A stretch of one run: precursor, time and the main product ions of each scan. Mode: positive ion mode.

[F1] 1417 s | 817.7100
184.004:100 185.005:24 799.664:19 186.007:9 757.553:4 798.767:2 800.704:2 774.524:1 693.739:1 758.564:1

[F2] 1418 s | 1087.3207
237.079:100 238.081:21 239.076:14 223.064:13 207.069:9 163.060:7 281.052:5 311.096:5 149.045:5 224.065:5 207.033:4 651.295:3 313.092:2 812.149:2 353.322:2 99.916:2 524.811:2 285.237:2 462.319:2 148.071:2 229.988:2

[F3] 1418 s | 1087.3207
1039.240:100 237.062:21 355.136:13 429.134:10 503.097:8 357.146:8 356.193:7 1037.980:7 281.069:6 238.213:6 431.178:5 505.096:5 282.068:5 817.179:4 430.126:3 341.157:3 239.194:3 1070.224:3 266.999:3 683.150:3 607.170:2 1028.977:2 579.295:2 504.145:2 297.106:2 283.155:2 743.220:2 313.203:2

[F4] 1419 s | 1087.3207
237.079:100 238.080:23 223.064:13 163.059:7 207.069:7 149.045:6 225.042:6 355.066:5 311.098:4 281.051:4 297.082:3 207.034:3 614.743:3 356.301:2 962.738:2 224.062:2 804.594:2 872.875:2 486.933:2 588.515:2 928.485:2 935.620:2 419.042:2 419.692:2

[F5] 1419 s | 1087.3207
1038.136:100 237.013:22 354.995:20 1037.049:17 429.072:13 356.049:12 503.056:8 280.988:8 238.033:6 504.164:6 430.065:5 341.070:4 267.057:3 816.168:3 371.183:3 311.098:3 576.991:2 386.074:2 815.035:2 460.085:2 342.061:2 1036.008:2 265.025:2 594.137:2 325.036:2 682.172:2 1002.613:2 372.155:2

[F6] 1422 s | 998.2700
237.079:100 238.080:23 239.076:19 281.051:12 299.062:8 223.063:8 221.084:8 355.072:6 163.060:5 149.045:5 341.019:5 311.097:4 359.026:4 357.067:4 892.339:4 283.050:4 698.954:4 342.011:3 405.967:3 548.421:3 99.069:3 638.851:3 277.015:3 550.401:3 506.898:3 629.986:3

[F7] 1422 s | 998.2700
236.988:100 238.004:24 311.005:21 505.082:20 239.079:17 429.007:16 431.083:16 429.985:14 965.094:13 355.013:12 281.026:10 949.080:9 504.043:8 340.967:8 266.962:7 444.928:7 356.964:7 299.007:7 370.993:7 503.145:7 939.738:6 743.064:6 683.035:6 459.113:6 980.833:6 534.664:5 447.152:5 947.388:5

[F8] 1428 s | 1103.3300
237.079:100 238.080:34 239.076:20 223.064:9 163.061:6 311.098:5 207.069:5 225.043:3 149.044:3 224.063:3 240.078:3 312.099:3 281.050:3 313.095:2 207.033:2 355.068:1 299.062:1 221.084:1

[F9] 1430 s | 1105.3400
237.079:100 239.076:46 238.080:46 240.076:14 223.063:8 163.060:6 225.060:5 207.069:4 313.095:4 224.065:4 311.098:3 209.066:3 149.045:3 207.031:3 281.049:2 221.085:2 241.071:2 299.063:2 312.098:2 165.057:2 164.061:1 227.039:1 208.071:1 226.046:1 535.325:1 301.061:1 904.784:1 300.066:1

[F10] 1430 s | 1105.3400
1056.054:100 834.239:3 1054.369:2 832.219:2 833.271:2 237.112:2 239.021:2 238.028:2 1056.795:1

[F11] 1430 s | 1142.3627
823.617:100 824.785:95 810.586:67 997.851:62 980.712:62 1085.415:58 1003.755:49 1127.471:43 1126.032:31 356.301:30 780.535:25 809.654:19 1094.479:19 968.052:14 958.058:12 751.224:11 981.562:8 658.605:7 765.626:6

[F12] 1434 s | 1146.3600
739.283:100 765.525:69 819.384:60 818.644:57 1127.029:56 1110.640:54 1026.611:42 1116.799:42 1024.961:37 503.121:34 564.966:34 1114.967:33 881.175:32 1088.628:31 673.001:30 1061.573:30 893.701:28 1086.645:27 441.054:26 764.684:24 870.539:23 860.650:22 429.180:22 760.544:20 892.859:20 821.851:20 963.936:20 734.026:20

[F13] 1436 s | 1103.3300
237.079:100 238.080:34 239.076:18 223.064:7 163.060:5 311.098:5 207.068:4 240.077:3 225.043:2 312.096:2 149.044:2 208.070:2 224.065:2 616.318:2 421.296:1 718.146:1 835.496:1 701.565:1 726.451:1

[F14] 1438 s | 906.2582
355.070:100 341.017:90 221.084:88 149.045:66 359.029:64 184.073:56 281.051:56 356.070:44 225.043:41 299.062:35 342.018:32 429.088:30 285.010:27 360.029:23 400.984:23 239.095:22 282.051:21 415.037:20 222.085:18 430.090:18 266.999:17 147.066:17 416.038:13 207.032:12 185.077:11 401.986:10 300.062:9 226.043:8

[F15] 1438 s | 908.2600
355.070:100 221.085:96 341.018:83 149.045:70 281.051:60 359.029:58 357.068:53 225.043:50 356.070:49 343.016:48 299.062:41 342.018:39 361.026:32 285.010:32 239.095:28 360.029:26 429.089:26 431.087:23 147.066:22 282.052:21 222.085:21 207.032:20 223.081:20 283.049:19 415.037:18 400.984:18 266.999:18 430.090:16

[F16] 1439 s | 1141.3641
822.762:100 1123.968:91 1006.686:54 902.494:50 779.752:50 1083.817:42 1125.660:41 1107.103:40 1033.194:37 1124.650:35 1038.932:35 813.451:32 829.560:31 749.933:31 1051.443:31 791.948:30 997.948:30 1060.781:28 1094.785:26 837.666:26 808.659:25 926.706:23 712.720:23 1095.764:21 1089.951:21 1028.619:21 874.953:21 980.811:21

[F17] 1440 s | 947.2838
929.855:100 890.482:62 794.857:48 299.118:43 892.981:35 898.609:35 865.685:34 775.353:34 337.236:26 497.301:25 837.648:25 655.456:24 911.657:22 784.278:22 572.383:21 901.705:21 889.386:20 674.700:20 884.487:20 930.778:19 555.551:18 887.807:18 759.676:17 548.491:15 605.430:15 439.165:14 831.637:12 604.618:12

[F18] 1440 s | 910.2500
221.084:100 357.068:91 343.015:90 149.045:81 355.070:65 341.017:65 281.051:56 356.070:53 361.026:53 342.018:51 225.043:50 283.048:48 223.080:48 222.085:37 299.061:36 359.030:35 360.028:35 431.087:34 301.059:33 239.095:32 285.010:30 282.051:30 344.015:30 358.068:29 227.039:27 402.983:27 151.041:25 287.007:25

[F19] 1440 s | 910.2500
431.073:100 430.078:52 432.067:47 357.037:45 429.037:41 433.052:39 355.048:30 356.047:26 343.016:20 341.001:15 358.042:15 359.034:12 342.030:11 281.080:9 283.026:9 344.082:9 505.219:6 893.164:6 361.083:5 345.080:5 268.981:5 892.418:4 507.191:4 282.063:4 506.105:4 327.048:4 267.063:3 221.072:3

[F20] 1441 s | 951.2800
866.682:100 911.588:55 932.611:53 891.697:46 893.582:44 892.653:43 479.127:39 933.723:35 343.201:28 914.897:26 766.685:26 906.055:23 605.161:23 593.408:23 655.508:22 483.277:21 913.769:20 901.035:19 853.867:19 890.730:18 729.524:16 265.329:15 874.990:14 379.242:14 282.997:14 837.505:14 548.398:13 802.344:13

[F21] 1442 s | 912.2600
357.068:100 343.016:97 221.084:70 361.026:68 359.063:68 149.045:64 344.014:63 358.067:62 223.081:53 283.049:51 301.060:51 356.071:47 281.051:44 362.025:42 355.071:42 345.012:36 341.016:35 222.085:34 363.023:34 897.192:33 342.017:32 151.041:31 225.044:31 147.066:30 417.029:28 284.050:28 360.031:28 287.005:27

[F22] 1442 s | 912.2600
431.024:100 433.010:89 432.021:88 356.987:57 430.042:40 357.978:34 433.987:34 359.017:34 342.951:29 356.019:27 429.056:23 355.116:21 343.951:21 435.113:17 344.942:16 283.092:12 342.066:12 360.045:11 340.963:11 360.937:9 269.000:8 895.071:8 281.005:8 507.167:7 284.962:7 283.962:6 894.196:5 345.922:5

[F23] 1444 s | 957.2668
264.268:100 252.268:13 282.279:12 265.272:10 632.635:5 616.639:5 614.623:3 368.390:2 617.642:2 602.623:2 633.634:2 253.270:1 615.628:1 283.284:1 109.101:1

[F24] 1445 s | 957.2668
614.592:100 632.592:91 264.251:67 615.611:37 633.634:35 616.628:22 265.243:12 794.705:9 602.583:8 938.767:7 617.710:7 368.370:5 795.724:4 939.692:4 603.749:3 282.321:3 910.731:3 896.277:3 897.120:2 898.091:2 911.734:2 874.820:2 837.778:2 908.333:2 920.939:2 838.663:2 575.570:1 875.754:1

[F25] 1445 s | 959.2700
874.568:100 634.673:90 940.648:75 264.287:70 615.709:58 616.585:48 941.673:41 265.286:35 633.585:33 876.733:32 900.571:30 614.576:30 901.661:29 899.743:26 617.666:25 618.545:22 898.813:21 923.555:19 823.586:18 632.612:16 796.764:15 631.963:15 481.381:14 922.561:14 913.439:13 643.727:12 877.687:11 865.661:10

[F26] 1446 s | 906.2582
355.070:100 341.018:87 221.084:74 281.051:53 359.028:53 149.045:47 225.043:33 299.062:32 429.088:29 285.010:27 239.095:22 415.037:21 400.984:20 266.999:15 147.066:13 207.032:13 475.004:7 344.975:5 418.994:5 167.055:5 295.104:4 489.060:4 326.965:3 209.013:3 324.986:3 184.073:3 460.952:2 607.586:2

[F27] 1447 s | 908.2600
355.069:100 221.084:94 341.017:77 149.045:66 281.051:60 359.028:59 357.067:51 225.043:44 356.070:44 299.062:43 342.018:38 343.016:36 361.026:29 429.088:28 239.095:27 285.010:26 222.085:26 360.028:24 283.049:22 282.051:22 223.080:22 431.086:19 147.065:18 267.000:16 300.061:15 400.984:15 301.059:14 207.031:13

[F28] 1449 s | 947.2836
864.788:100 928.752:84 929.740:66 887.641:53 888.511:49 801.438:36 889.615:34 911.815:33 930.632:31 812.439:30 339.339:27 674.605:25 779.440:23 715.685:22 767.609:21 453.306:21 884.619:20 764.647:19 838.767:19 872.633:18 708.778:18 802.612:17 861.949:17 625.337:16 646.564:16 280.056:15 627.352:14 863.118:14

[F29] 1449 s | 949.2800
864.845:100 931.779:78 889.453:66 863.436:61 839.633:45 352.036:44 897.737:41 837.813:32 849.711:31 547.501:30 907.193:29 635.448:29 829.795:18 888.493:16 767.166:16 814.794:15 867.869:14 842.753:14 913.518:13 817.539:13 824.589:13 574.569:13 677.128:12 932.757:12 922.722:10 740.678:10 856.615:6 385.456:6

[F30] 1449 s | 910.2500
221.084:100 357.067:85 149.044:83 343.015:71 355.070:62 223.082:58 356.072:58 225.043:57 361.025:56 359.032:53 281.051:51 341.018:49 283.048:49 342.017:43 282.051:35 239.095:34 222.084:29 285.011:29 299.063:29 151.042:29 431.088:29 207.032:26 417.033:26 301.060:26 360.031:25 344.015:23 358.068:23 147.066:22

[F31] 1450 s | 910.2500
431.005:100 433.005:62 432.007:57 429.063:57 356.980:50 430.048:49 355.025:38 356.031:31 358.016:21 342.930:17 342.034:16 341.104:16 344.035:12 283.093:11 359.068:11 892.443:11 268.967:10 505.155:9 893.228:9 267.982:9 360.980:8 345.029:7 503.308:7 282.194:7 881.579:6 222.207:5 270.944:5 369.286:5

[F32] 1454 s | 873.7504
855.721:100 856.596:65 837.880:60 815.707:59 690.081:41 814.539:31 615.475:30 844.514:26 599.452:23 854.948:22 690.761:21 813.865:20 843.619:17 711.704:17 807.257:15 827.677:15 269.097:14 268.196:12 838.702:11 184.154:11 865.391:11 809.376:10 635.473:10 850.629:10 732.470:10 601.908:10 295.138:9 427.732:9

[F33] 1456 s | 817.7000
184.015:100 184.997:31 799.642:29 186.020:9

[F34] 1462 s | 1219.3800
1198.001:100 1116.741:94 841.630:84 610.439:59 1161.442:57 1202.116:56 895.185:50 1201.013:37 729.508:32 382.410:32 898.775:23 687.772:19

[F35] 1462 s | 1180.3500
1131.016:100 908.033:3 1129.101:3 909.185:2 907.204:2 1129.715:1 1117.336:1 1162.838:1 1162.059:1

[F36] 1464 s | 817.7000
184.011:100 799.626:30 184.975:26 186.131:8 693.636:2 757.704:1

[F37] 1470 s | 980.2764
281.051:100 221.084:91 341.017:91 355.069:85 149.045:70 299.061:66 359.028:59 225.043:49 415.037:44 285.009:28 239.095:23 429.088:22 147.065:21 400.984:18 207.032:17 344.976:16 266.999:15 326.966:11 167.055:10 475.002:8 324.986:5 295.103:5 460.951:4 209.011:4 283.028:3 418.995:3 223.064:2 503.107:2

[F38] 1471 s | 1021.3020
1004.460:100 928.437:39 963.521:35 909.813:32 1005.840:32 249.170:25 990.931:25 355.063:24 937.438:20 867.747:17 328.938:7 412.426:6

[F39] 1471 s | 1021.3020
936.667:100 557.525:65 961.594:56 663.615:54 785.767:50 1011.383:46 924.043:46 977.596:42 839.768:38 958.512:37 819.384:36 907.573:34 935.742:32 1003.619:30 983.689:30 671.429:26 712.580:25 930.446:25 806.722:25 651.352:24 416.384:22 310.233:18 332.074:18 851.556:17 1002.938:17 740.037:13 837.580:7 927.677:7

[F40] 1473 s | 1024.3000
978.444:100 781.858:81 935.750:57 994.273:56 825.777:47 1005.886:42 965.742:41 961.946:39 861.703:31 963.697:26 900.738:17

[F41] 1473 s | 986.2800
431.045:100 432.009:89 433.027:85 282.969:80 507.028:75 505.055:75 357.018:58 506.066:58 281.003:54 430.028:49 282.005:48 508.080:34 342.964:33 284.996:32 284.009:30 358.004:29 356.016:27 355.027:26 434.046:26 343.981:24 429.025:24 359.023:23 504.018:21 344.960:21 969.012:19 300.958:18 509.012:18 503.070:17

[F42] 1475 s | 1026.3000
1008.153:100 963.817:91 938.609:77 968.185:39 952.007:39 995.847:38 824.604:38 1009.076:37 681.171:35 990.832:33 414.922:33 919.680:31 682.687:31 782.779:30 993.833:25 397.406:25 961.953:21 977.184:16 724.521:16 981.787:15 767.685:15 893.946:13 391.266:12 937.899:12 982.919:11 996.699:9 677.530:9 822.411:9

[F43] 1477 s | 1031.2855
1012.814:100 970.779:78 1013.977:62 958.642:35 971.618:34 988.694:31 898.872:30 985.731:29 940.572:29 946.546:29 428.268:27 995.149:27 987.944:23 956.677:23 996.310:22 930.606:19 968.659:17 837.789:16 981.685:16 1000.826:15 742.709:15 914.808:15 627.494:15 747.677:15 868.696:15 843.095:15 927.972:14 984.740:14

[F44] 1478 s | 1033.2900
999.929:100 1015.923:68 983.690:52 837.739:51 1015.174:49 974.548:44 948.826:34 866.636:34 1000.833:31 995.321:31 987.652:28 838.836:25 897.221:24 400.467:22 407.411:21 971.896:18 428.253:18 984.809:18 750.564:18 959.008:18 905.989:17 909.823:14 957.851:13 999.311:13 598.615:13 875.839:13 586.639:13 754.747:13

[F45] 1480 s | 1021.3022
936.491:100 851.752:53 1003.915:34 962.432:31 737.332:26 885.290:20 1011.940:19 745.771:19 961.634:19 838.291:15 947.540:14 929.719:14 672.625:14 1002.536:13 963.670:13 853.742:11 960.813:11 589.519:10 673.323:10 816.871:9 859.372:8 665.323:7 933.857:7 765.953:6 878.894:6 895.618:5 977.728:5 595.532:4

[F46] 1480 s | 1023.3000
938.634:100 961.989:77 1005.798:68 981.702:63 790.863:49 994.722:44 1005.099:34 956.774:33 703.984:33 907.769:32 865.275:30 941.693:28 768.366:27 999.629:26 887.877:22 985.432:22 996.202:19 892.575:19 707.702:15 950.023:15 853.817:14 936.037:12 968.113:11 733.646:5

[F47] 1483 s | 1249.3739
237.079:100 238.079:19 239.075:12 223.064:8 207.068:7 699.551:5 107.144:5 739.975:5 127.024:4 469.166:4 316.106:4 171.891:4

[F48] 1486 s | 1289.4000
849.923:100 1239.790:86 1236.878:57 1190.124:48 1224.911:36 783.607:33 998.582:33 1211.901:33 1081.542:29 1270.979:28 1040.785:27 1253.783:25 1156.125:25 1109.118:24 476.528:23 1262.528:22 1232.028:22 1256.890:21 1270.302:21 869.773:21 1204.230:20 1255.828:19 1245.470:17 1231.160:17 552.487:15 1206.977:15 1097.958:14 662.426:13

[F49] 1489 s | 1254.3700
1205.121:100 1204.209:22 981.131:3 983.146:3 907.003:2 982.118:2 980.271:2 1191.256:2 909.088:1

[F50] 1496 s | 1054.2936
221.084:100 355.070:96 281.051:91 149.045:71 341.017:65 299.061:60 225.043:55 356.070:47 359.028:44 285.010:39 415.037:34 282.051:31 342.018:27 239.095:27 266.999:26 147.066:23 222.085:22 300.062:22 360.028:22 416.037:19 207.032:19 400.984:18 344.976:16 326.965:13 286.010:12 401.984:12 226.043:11 167.055:10

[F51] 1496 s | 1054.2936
355.069:100 221.084:88 281.051:81 149.045:65 341.017:64 299.061:57 225.042:47 359.028:45 285.009:36 415.037:35 239.095:27 266.999:21 400.985:18 207.032:17 147.065:16 344.976:15 326.965:11 429.088:9 167.056:8 475.005:6 460.952:5 295.100:5 324.985:5 283.029:5 209.011:5 418.995:4 207.102:3 547.062:3

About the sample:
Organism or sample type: Homo sapiens
MS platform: LTQ Velos ETD
Study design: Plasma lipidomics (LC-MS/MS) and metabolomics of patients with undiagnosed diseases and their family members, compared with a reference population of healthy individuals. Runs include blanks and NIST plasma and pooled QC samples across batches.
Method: LC-MS/MS lipidomics, positive mode
Material: blood plasma
Clinical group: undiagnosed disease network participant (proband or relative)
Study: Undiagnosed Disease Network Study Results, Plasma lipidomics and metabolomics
